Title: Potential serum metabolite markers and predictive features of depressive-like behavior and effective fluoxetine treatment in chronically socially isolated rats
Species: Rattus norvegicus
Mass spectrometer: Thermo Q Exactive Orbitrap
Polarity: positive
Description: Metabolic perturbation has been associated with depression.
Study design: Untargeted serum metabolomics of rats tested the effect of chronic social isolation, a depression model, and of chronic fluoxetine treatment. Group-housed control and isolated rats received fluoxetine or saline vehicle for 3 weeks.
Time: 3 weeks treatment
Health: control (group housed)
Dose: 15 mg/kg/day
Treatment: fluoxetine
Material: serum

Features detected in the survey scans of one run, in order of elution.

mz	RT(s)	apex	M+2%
148.075	93	1.3e5	-
159.116	93	1.1e5	-
216.122	93	9.9e4	-
143.081	93	9.7e4	-
79.041	93	9.1e4	-
206.081	93	6.7e4	-
83.080	93	5.1e4	-
206.138	97	1.0e6	-
219.112	97	9.3e5	-
388.253	97	9.1e5	-
132.065	97	5.4e5	-
160.075	97	5.2e5	-
247.107	97	4.6e5	-
225.123	97	2.8e5	-
169.097	97	2.7e5	-
208.133	97	1.7e5	-
128.070	97	1.7e5	-
353.247	97	1.7e5	-
141.066	97	1.5e5	-
170.081	97	1.4e5	-
301.117	97	9.7e4	-
122.084	97	5.7e4	-
104.070	100	5.1e5	-
152.107	100	3.6e5	-
61.040	100	3.2e5	-
128.107	100	2.8e5	-
213.123	100	2.3e5	-
161.071	100	1.4e5	-
227.175	100	1.4e5	-
174.112	100	1.3e5	-
201.102	100	1.3e5	-
114.055	100	1.2e5	-
232.117	100	1.1e5	-
182.081	100	7.8e4	-
116.107	100	6.3e4	-
181.089	100	6.3e4	-
122.060	100	5.9e4	-
287.159	100	5.0e4	-
177.102	103	6.4e5	-
432.279	103	5.5e5	-
